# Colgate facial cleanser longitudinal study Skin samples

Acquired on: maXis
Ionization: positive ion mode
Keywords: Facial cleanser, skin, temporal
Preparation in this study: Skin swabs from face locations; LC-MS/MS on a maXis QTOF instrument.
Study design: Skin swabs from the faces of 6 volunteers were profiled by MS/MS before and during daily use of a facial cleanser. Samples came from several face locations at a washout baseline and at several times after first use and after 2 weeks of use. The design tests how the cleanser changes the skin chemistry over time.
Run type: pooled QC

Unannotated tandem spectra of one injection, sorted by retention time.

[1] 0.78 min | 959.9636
[426.760] 30 | [509.908] 13 | [581.927] 44 | [601.938] 11 | [633.734] 20 | [714.019] 39 | [800.771] 33 | [825.974] 46 | [839.419] 27 | [876.024] 21 | [957.995] 100

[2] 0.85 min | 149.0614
[102.970] 14 | [105.963] 17 | [113.099] 17 | [130.005] 10 | [149.060] 100

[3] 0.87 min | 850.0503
[164.967] 5 | [274.994] 5 | [317.951] 7 | [319.940] 6 | [391.943] 6 | [451.955] 8 | [543.966] 7 | [545.956] 5 | [580.167] 4 | [655.990] 5 | [675.967] 16 | [807.998] 100 | [809.005] 16 | [850.046] 42

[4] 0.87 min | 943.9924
[273.086] 2 | [451.484] 5 | [509.907] 4 | [556.938] 4 | [627.328] 3 | [692.356] 3 | [698.970] 4 | [717.254] 3 | [943.995] 100

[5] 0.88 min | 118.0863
[91.056] 12 | [118.086] 100

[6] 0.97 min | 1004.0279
[198.142] 8 | [250.946] 8 | [313.158] 11 | [470.887] 10 | [545.921] 9 | [722.958] 9 | [752.169] 5 | [753.093] 6 | [801.943] 9 | [921.975] 6 | [923.004] 6 | [943.991] 100 | [945.002] 51 | [946.010] 4

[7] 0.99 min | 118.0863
[118.088] 100

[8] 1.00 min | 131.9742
[86.098] 100 | [113.058] 73

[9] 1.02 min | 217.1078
[200.964] 20 | [217.106] 100

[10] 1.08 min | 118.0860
[117.955] 7 | [118.087] 100 | [118.190] 7

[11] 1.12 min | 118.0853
[91.055] 13 | [118.087] 100

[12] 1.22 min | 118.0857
[95.015] 35 | [100.077] 39 | [118.089] 100

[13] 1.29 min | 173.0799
[132.005] 15 | [150.011] 25 | [155.101] 20 | [157.087] 15 | [173.079] 100

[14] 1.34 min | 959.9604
[329.203] 27 | [438.814] 24 | [448.191] 14 | [520.188] 19 | [534.917] 25 | [550.822] 18 | [637.177] 17 | [713.955] 16 | [731.858] 17 | [826.001] 16 | [926.906] 15 | [940.924] 32 | [957.993] 100 | [959.957] 72

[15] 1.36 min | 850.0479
[155.002] 4 | [299.923] 7 | [431.953] 5 | [543.962] 7 | [583.969] 4 | [675.987] 10 | [808.004] 100 | [809.002] 17 | [850.053] 51

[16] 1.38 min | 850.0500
[232.925] 9 | [288.200] 8 | [303.982] 7 | [319.930] 19 | [359.921] 7 | [456.960] 8 | [543.975] 9 | [563.964] 18 | [675.975] 18 | [676.994] 13 | [807.999] 100 | [809.006] 37 | [809.990] 9 | [850.054] 73

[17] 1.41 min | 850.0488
[236.961] 9 | [245.937] 6 | [319.921] 6 | [339.935] 11 | [441.999] 7 | [451.952] 11 | [563.961] 7 | [568.956] 5 | [583.975] 5 | [675.998] 13 | [693.975] 5 | [808.001] 100 | [808.995] 17 | [850.047] 32

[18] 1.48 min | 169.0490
[89.057] 23 | [95.083] 29 | [98.974] 14 | [105.965] 16 | [109.066] 44 | [109.097] 26 | [111.043] 16 | [116.000] 18 | [125.058] 16 | [137.060] 18 | [141.056] 42 | [149.941] 19 | [151.102] 37 | [169.046] 100

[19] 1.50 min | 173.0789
[143.996] 23 | [173.079] 100

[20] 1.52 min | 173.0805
[159.967] 21 | [173.078] 100

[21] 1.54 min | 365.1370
[111.081] 17 | [245.121] 12 | [252.051] 10 | [281.882] 19 | [300.305] 6 | [319.160] 13 | [363.216] 16 | [363.254] 11 | [365.142] 100

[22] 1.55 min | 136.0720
[91.053] 42 | [97.010] 100 | [125.352] 13

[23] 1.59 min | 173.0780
[89.057] 17 | [138.984] 15 | [173.076] 100

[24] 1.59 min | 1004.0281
[84.078] 18 | [396.999] 7 | [429.017] 6 | [632.780] 8 | [710.723] 5 | [762.925] 7 | [771.198] 8 | [922.035] 5 | [943.990] 100 | [945.012] 21 | [945.251] 6 | [945.999] 9

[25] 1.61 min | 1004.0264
[84.082] 15 | [84.908] 8 | [251.158] 6 | [340.855] 8 | [383.936] 5 | [386.952] 8 | [681.820] 5 | [713.380] 4 | [922.019] 9 | [943.995] 100 | [944.985] 14 | [945.029] 10 | [946.017] 4 | [986.958] 4

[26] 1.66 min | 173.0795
[112.110] 27 | [155.107] 42 | [173.077] 100

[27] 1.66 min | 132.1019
[86.092] 25 | [132.101] 100

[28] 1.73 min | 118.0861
[113.964] 13 | [118.086] 100

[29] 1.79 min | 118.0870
[117.072] 13 | [118.086] 100

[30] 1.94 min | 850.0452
[236.961] 5 | [299.924] 5 | [322.938] 5 | [357.953] 5 | [411.937] 5 | [451.955] 5 | [456.961] 6 | [543.960] 11 | [655.965] 9 | [675.975] 17 | [808.000] 100 | [809.008] 14 | [850.041] 18 | [850.053] 18

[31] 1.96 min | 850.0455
[236.958] 5 | [297.939] 5 | [319.940] 9 | [359.955] 6 | [411.952] 7 | [441.997] 5 | [563.952] 5 | [655.975] 5 | [675.980] 9 | [695.990] 5 | [808.003] 100 | [808.995] 19 | [810.023] 7 | [850.047] 61

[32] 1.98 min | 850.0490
[236.961] 8 | [245.946] 6 | [359.955] 9 | [431.951] 6 | [451.960] 8 | [456.954] 5 | [583.971] 6 | [655.979] 11 | [675.984] 16 | [755.134] 5 | [808.009] 100 | [809.015] 15 | [810.009] 5 | [850.054] 26

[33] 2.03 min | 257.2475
[87.083] 62 | [111.082] 77 | [124.076] 80 | [136.123] 73 | [141.893] 13 | [164.153] 65 | [213.129] 56 | [215.199] 76 | [220.221] 100 | [221.214] 76 | [229.144] 13

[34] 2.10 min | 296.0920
[97.006] 11 | [149.067] 7 | [179.101] 8 | [200.070] 8 | [209.113] 13 | [234.934] 6 | [238.224] 7 | [239.243] 17 | [243.217] 8 | [249.111] 7 | [251.234] 10 | [257.252] 23 | [265.942] 10 | [296.092] 100

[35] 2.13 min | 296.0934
[140.907] 9 | [163.145] 10 | [165.132] 15 | [208.038] 23 | [221.127] 26 | [236.075] 12 | [239.241] 23 | [251.060] 12 | [257.242] 27 | [268.063] 38 | [270.067] 15 | [276.194] 19 | [277.213] 13 | [296.090] 100

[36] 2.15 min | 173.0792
[162.007] 11 | [173.079] 100

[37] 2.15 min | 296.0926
[115.096] 20 | [168.080] 13 | [181.085] 15 | [181.122] 15 | [193.081] 14 | [195.136] 12 | [195.205] 20 | [233.225] 11 | [239.237] 24 | [249.006] 12 | [257.259] 34 | [268.065] 26 | [275.256] 16 | [296.094] 100

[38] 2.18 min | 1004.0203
[209.082] 6 | [225.103] 13 | [351.185] 6 | [457.124] 8 | [646.972] 4 | [796.938] 8 | [943.987] 100 | [944.951] 5 | [945.022] 15 | [945.989] 7 | [946.993] 7 | [985.418] 7

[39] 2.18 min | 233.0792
[84.953] 5 | [217.110] 8 | [221.078] 8 | [233.083] 100

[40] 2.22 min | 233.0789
[137.100] 28 | [173.082] 22 | [215.148] 43 | [233.079] 100

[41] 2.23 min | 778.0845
[307.975] 16 | [312.796] 17 | [317.945] 17 | [337.939] 15 | [339.943] 20 | [384.879] 15 | [398.857] 14 | [495.036] 21 | [536.914] 16 | [544.012] 23 | [561.968] 19 | [693.989] 100 | [695.015] 22 | [736.042] 26

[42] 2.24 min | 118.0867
[77.539] 5 | [118.085] 100

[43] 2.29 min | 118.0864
[90.054] 22 | [118.087] 100

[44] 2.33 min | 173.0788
[101.059] 22 | [110.107] 29 | [115.073] 20 | [131.933] 14 | [149.017] 6 | [150.014] 30 | [157.080] 18 | [171.058] 5 | [173.080] 100

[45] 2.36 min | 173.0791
[126.101] 14 | [139.109] 12 | [149.945] 17 | [150.016] 21 | [155.106] 9 | [173.081] 100

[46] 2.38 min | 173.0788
[95.087] 22 | [150.012] 64 | [152.039] 22 | [155.098] 17 | [173.078] 100

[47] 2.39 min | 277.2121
[92.049] 24 | [108.044] 48 | [124.085] 16 | [139.074] 17 | [156.012] 29 | [163.147] 15 | [168.978] 28 | [186.034] 95 | [204.045] 100 | [217.150] 16 | [229.999] 46 | [233.128] 19 | [242.143] 18 | [273.134] 20

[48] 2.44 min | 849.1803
[293.014] 13 | [301.073] 100 | [302.077] 13 | [303.074] 5 | [571.099] 6 | [579.158] 4 | [807.998] 5

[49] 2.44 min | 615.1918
[271.032] 5 | [301.072] 16 | [302.076] 11 | [336.163] 4 | [337.106] 100 | [338.107] 18

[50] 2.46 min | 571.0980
[293.013] 19 | [294.019] 5 | [301.073] 100 | [302.076] 16 | [303.071] 6

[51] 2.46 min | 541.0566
[156.012] 17 | [271.032] 100 | [272.034] 13 | [273.031] 8

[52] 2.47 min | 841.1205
[293.014] 43 | [294.022] 4 | [295.011] 6 | [301.074] 100 | [302.077] 13 | [303.072] 6 | [571.096] 11

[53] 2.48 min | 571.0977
[220.096] 4 | [237.059] 4 | [242.119] 4 | [293.016] 27 | [295.151] 4 | [301.074] 100 | [302.080] 35 | [303.068] 8 | [311.026] 6

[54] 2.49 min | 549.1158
[115.958] 43 | [133.976] 24 | [173.088] 32 | [205.044] 21 | [216.189] 26 | [241.060] 35 | [247.931] 24 | [273.038] 30 | [277.204] 27 | [279.099] 100 | [293.009] 21 | [321.938] 30 | [337.113] 24 | [342.923] 23

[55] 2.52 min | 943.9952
[95.009] 100 | [173.075] 52 | [253.144] 78 | [373.995] 70 | [396.667] 75 | [424.777] 40 | [500.727] 74 | [526.353] 63 | [621.882] 47 | [741.464] 25 | [781.915] 22 | [811.947] 37 | [883.859] 48 | [901.998] 44

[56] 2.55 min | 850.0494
[229.918] 4 | [236.964] 9 | [359.946] 6 | [543.967] 8 | [545.983] 4 | [563.977] 6 | [675.984] 20 | [676.975] 4 | [693.995] 5 | [808.006] 100 | [808.991] 12 | [809.058] 5 | [850.047] 40

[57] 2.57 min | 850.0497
[227.930] 6 | [236.957] 6 | [339.937] 7 | [411.942] 5 | [471.952] 5 | [554.019] 5 | [675.986] 13 | [808.007] 100 | [809.000] 17 | [814.005] 5 | [850.048] 43

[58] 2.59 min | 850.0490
[245.936] 7 | [248.923] 10 | [253.969] 6 | [299.922] 11 | [301.964] 6 | [337.944] 6 | [523.964] 12 | [583.973] 6 | [593.312] 6 | [675.980] 19 | [808.002] 100 | [809.017] 20 | [810.019] 9 | [850.041] 52

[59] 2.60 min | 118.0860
[89.081] 15 | [118.086] 100

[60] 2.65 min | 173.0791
[149.940] 11 | [173.078] 100

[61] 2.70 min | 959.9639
[215.063] 16 | [303.157] 23 | [309.005] 32 | [325.168] 16 | [357.178] 26 | [503.134] 12 | [522.957] 13 | [538.844] 13 | [545.956] 12 | [677.995] 26 | [685.847] 12 | [872.063] 21 | [957.978] 24 | [959.966] 100

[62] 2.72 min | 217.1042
[81.070] 22 | [140.856] 4 | [156.070] 22 | [202.070] 32 | [217.103] 100

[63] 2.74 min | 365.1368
[265.144] 12 | [285.018] 15 | [306.996] 42 | [343.892] 16 | [363.245] 5 | [365.133] 100

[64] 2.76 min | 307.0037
[93.068] 3 | [171.016] 3 | [227.162] 3 | [249.155] 2 | [251.822] 3 | [258.251] 2 | [283.060] 2 | [307.005] 100

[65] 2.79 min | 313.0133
[133.081] 10 | [148.050] 15 | [149.059] 48 | [150.059] 6 | [170.122] 9 | [184.005] 100 | [249.040] 7 | [251.246] 9 | [253.173] 8 | [271.265] 10 | [289.070] 13 | [311.179] 11 | [311.256] 9 | [313.012] 60

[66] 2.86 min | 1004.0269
[82.947] 10 | [84.079] 6 | [143.050] 11 | [225.111] 5 | [368.942] 7 | [477.089] 5 | [583.319] 4 | [655.923] 9 | [724.386] 9 | [872.039] 8 | [943.992] 100 | [944.156] 5 | [945.002] 16

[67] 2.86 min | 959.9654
[170.022] 18 | [175.076] 26 | [268.946] 20 | [405.987] 16 | [474.890] 9 | [501.103] 10 | [546.937] 10 | [648.714] 13 | [825.963] 12 | [859.911] 8 | [902.040] 16 | [940.950] 18 | [957.990] 37 | [959.978] 100

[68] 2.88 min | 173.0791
[146.037] 22 | [150.016] 8 | [173.079] 100

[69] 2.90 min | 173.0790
[155.108] 17 | [155.974] 7 | [167.948] 12 | [173.081] 100

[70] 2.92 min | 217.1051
[105.069] 14 | [139.076] 20 | [166.001] 21 | [170.122] 17 | [173.107] 26 | [180.081] 19 | [217.106] 100

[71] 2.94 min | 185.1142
[108.088] 24 | [110.047] 12 | [138.991] 40 | [151.032] 29 | [154.065] 27 | [157.991] 17 | [163.112] 100 | [167.070] 13 | [167.102] 36 | [169.087] 36 | [170.059] 56 | [179.983] 20 | [182.129] 25 | [185.113] 88

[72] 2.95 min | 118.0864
[76.925] 12 | [118.087] 100

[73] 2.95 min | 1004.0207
[139.111] 10 | [237.116] 6 | [308.161] 11 | [372.847] 6 | [478.944] 10 | [552.877] 8 | [577.006] 7 | [615.021] 6 | [777.447] 6 | [799.979] 9 | [859.933] 5 | [868.883] 7 | [943.991] 100 | [945.017] 22

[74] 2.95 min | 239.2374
[107.072] 85 | [132.101] 87 | [137.134] 100 | [145.107] 48 | [149.117] 53 | [149.137] 67 | [151.148] 63

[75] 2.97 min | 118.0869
[118.049] 14 | [118.085] 100 | [118.120] 27 | [118.218] 4

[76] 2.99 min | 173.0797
[145.115] 14 | [146.012] 19 | [147.145] 7 | [150.005] 21 | [173.079] 100

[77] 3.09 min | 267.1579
[96.091] 34 | [97.996] 10 | [127.083] 10 | [160.022] 33 | [160.121] 22 | [181.127] 27 | [183.179] 22 | [209.118] 27 | [227.197] 23 | [245.055] 25 | [267.156] 100

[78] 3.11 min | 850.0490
[245.940] 8 | [284.793] 7 | [319.932] 8 | [340.916] 6 | [451.950] 13 | [462.022] 7 | [541.957] 7 | [543.959] 7 | [563.961] 16 | [655.974] 9 | [675.979] 12 | [807.998] 100 | [809.003] 25 | [850.052] 26

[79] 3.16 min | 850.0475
[82.962] 4 | [165.941] 4 | [177.986] 5 | [298.141] 4 | [319.932] 6 | [328.973] 5 | [563.961] 6 | [583.972] 4 | [635.972] 4 | [676.000] 6 | [808.003] 100 | [809.011] 14 | [810.011] 7 | [850.053] 30

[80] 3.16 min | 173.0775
[110.066] 17 | [146.156] 4 | [173.080] 100

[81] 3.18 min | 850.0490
[227.924] 8 | [236.958] 8 | [246.922] 11 | [248.915] 9 | [299.927] 16 | [359.945] 9 | [431.977] 8 | [655.971] 11 | [675.993] 15 | [676.976] 7 | [808.000] 100 | [808.992] 12 | [809.038] 7 | [850.049] 37

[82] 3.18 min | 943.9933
[224.781] 3 | [294.941] 7 | [322.077] 4 | [336.953] 7 | [356.952] 8 | [405.797] 7 | [450.015] 6 | [509.895] 8 | [545.033] 6 | [579.157] 6 | [591.908] 10 | [689.857] 8 | [879.732] 5 | [943.996] 100

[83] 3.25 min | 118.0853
[94.038] 17 | [118.087] 100

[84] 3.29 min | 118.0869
[98.897] 27 | [118.089] 100

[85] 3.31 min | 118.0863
[117.092] 13 | [118.088] 100

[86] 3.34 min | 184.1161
[95.050] 15 | [108.957] 13 | [113.970] 22 | [141.961] 16 | [144.096] 15 | [159.970] 38 | [161.099] 59 | [163.116] 12 | [165.092] 12 | [168.096] 12 | [170.054] 30 | [179.113] 16 | [180.014] 14 | [184.114] 100

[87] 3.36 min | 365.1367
[151.097] 6 | [209.081] 7 | [216.869] 7 | [343.180] 8 | [345.189] 8 | [363.164] 6 | [363.255] 5 | [365.137] 100

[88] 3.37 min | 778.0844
[175.996] 24 | [176.976] 27 | [295.157] 31 | [315.063] 23 | [356.970] 21 | [449.943] 29 | [476.966] 22 | [496.222] 17 | [561.973] 22 | [611.739] 22 | [693.989] 100 | [694.088] 20 | [694.990] 34 | [736.078] 25

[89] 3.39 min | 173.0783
[143.962] 21 | [150.016] 31 | [153.958] 18 | [155.141] 18 | [173.079] 100

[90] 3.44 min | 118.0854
[91.052] 20 | [118.087] 100

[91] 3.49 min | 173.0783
[104.007] 11 | [108.912] 11 | [127.076] 8 | [173.078] 100
